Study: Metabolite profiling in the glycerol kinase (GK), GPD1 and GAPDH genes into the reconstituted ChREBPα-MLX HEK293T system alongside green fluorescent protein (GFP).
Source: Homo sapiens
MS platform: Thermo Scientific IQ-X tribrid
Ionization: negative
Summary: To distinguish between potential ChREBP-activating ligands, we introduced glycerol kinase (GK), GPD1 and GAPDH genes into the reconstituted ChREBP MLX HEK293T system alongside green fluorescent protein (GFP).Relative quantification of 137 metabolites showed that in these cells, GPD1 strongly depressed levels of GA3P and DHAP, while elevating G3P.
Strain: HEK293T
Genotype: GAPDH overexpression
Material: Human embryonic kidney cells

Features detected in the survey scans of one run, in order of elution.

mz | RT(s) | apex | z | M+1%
269.088 | 372 | 2.1e4 | - | -
217.046 | 372 | 2.0e4 | - | -
174.829 | 372 | 2.0e4 | - | -
137.024 | 372 | 1.9e4 | - | -
127.051 | 372 | 1.7e4 | - | -
308.099 | 372 | 1.7e4 | - | -
242.790 | 372 | 1.7e4 | - | -
471.080 | 372 | 1.7e4 | - | -
263.113 | 372 | 1.6e4 | - | -
198.077 | 372 | 1.5e4 | - | -
170.082 | 372 | 1.5e4 | - | -
98.061 | 372 | 1.3e4 | - | -
110.899 | 374 | 2.1e5 | - | -
209.067 | 374 | 1.8e5 | - | -
193.013 | 374 | 1.7e5 | - | -
245.114 | 374 | 1.4e5 | - | -
178.051 | 374 | 1.3e5 | - | -
88.004 | 374 | 1.2e5 | - | -
74.025 | 374 | 1.1e5 | - | -
126.905 | 374 | 1.0e5 | - | -
128.039 | 374 | 1.0e5 | - | -
88.040 | 374 | 9.5e4 | - | -
136.863 | 374 | 9.2e4 | - | -
98.025 | 374 | 7.8e4 | - | -
158.082 | 374 | 7.8e4 | - | -
170.833 | 374 | 7.6e4 | - | -
111.020 | 374 | 7.1e4 | - | -
191.020 | 374 | 5.7e4 | - | -
195.010 | 374 | 5.4e4 | - | -
302.066 | 374 | 5.3e4 | - | -
217.020 | 374 | 5.0e4 | - | -
273.109 | 374 | 4.9e4 | - | -
129.019 | 374 | 4.8e4 | - | -
168.836 | 374 | 4.6e4 | - | -
262.061 | 374 | 4.3e4 | - | -
160.061 | 374 | 3.9e4 | - | -
114.902 | 374 | 3.5e4 | - | -
99.045 | 374 | 3.4e4 | - | -
72.993 | 374 | 3.1e4 | - | -
214.201 | 374 | 2.8e4 | - | -
140.010 | 374 | 2.7e4 | - | -
295.096 | 374 | 2.4e4 | - | -
99.009 | 374 | 2.3e4 | - | -
433.193 | 374 | 2.3e4 | - | -
204.056 | 374 | 2.2e4 | - | -
355.096 | 374 | 1.7e4 | - | -
184.061 | 374 | 1.5e4 | - | -
186.077 | 374 | 1.4e4 | - | -
116.035 | 375 | 2.0e5 | 1 | 4
129.056 | 375 | 1.9e5 | 1 | 6
126.031 | 375 | 1.8e5 | 1 | 4
218.103 | 375 | 1.7e5 | 1 | 13
259.130 | 375 | 1.5e5 | - | -
118.992 | 375 | 1.4e5 | - | -
212.023 | 375 | 1.3e5 | - | -
85.004 | 375 | 1.2e5 | - | -
130.051 | 375 | 1.1e5 | - | -
126.998 | 375 | 1.1e5 | - | -
133.052 | 375 | 1.0e5 | - | -
164.012 | 375 | 1.0e5 | - | -
319.006 | 375 | 8.7e4 | - | -
290.775 | 375 | 8.6e4 | - | -
361.007 | 375 | 8.6e4 | 1 | 15
72.943 | 375 | 7.6e4 | - | -
78.959 | 375 | 7.3e4 | - | -
282.033 | 375 | 7.2e4 | - | -
127.015 | 375 | 7.1e4 | - | -
205.083 | 375 | 6.9e4 | - | -
172.830 | 375 | 6.7e4 | - | -
204.087 | 375 | 5.2e4 | - | -
73.029 | 375 | 4.8e4 | - | -
112.015 | 375 | 4.3e4 | - | -
193.979 | 375 | 4.0e4 | - | -
150.023 | 375 | 3.9e4 | - | -
166.009 | 375 | 3.9e4 | - | -
422.178 | 375 | 3.9e4 | - | -
195.976 | 375 | 3.8e4 | - | -
158.034 | 375 | 3.8e4 | - | -
130.039 | 375 | 3.5e4 | - | -
360.010 | 375 | 3.3e4 | - | -
318.010 | 375 | 3.2e4 | - | -
321.003 | 375 | 3.2e4 | - | -
241.029 | 375 | 3.1e4 | - | -
290.089 | 375 | 2.8e4 | - | -
159.066 | 375 | 2.7e4 | - | -
167.046 | 375 | 2.7e4 | - | -
240.088 | 375 | 2.6e4 | - | -
100.004 | 375 | 2.5e4 | - | -
268.901 | 375 | 2.5e4 | - | -
120.012 | 375 | 2.4e4 | - | -
197.022 | 375 | 2.4e4 | - | -
80.965 | 375 | 2.3e4 | - | -
173.045 | 375 | 2.2e4 | - | -
279.039 | 375 | 2.2e4 | - | -
153.067 | 375 | 2.2e4 | - | -
153.869 | 375 | 2.0e4 | - | -
103.015 | 375 | 2.0e4 | - | -
187.072 | 375 | 2.0e4 | - | -
254.080 | 375 | 1.9e4 | - | -
100.971 | 375 | 1.9e4 | - | -
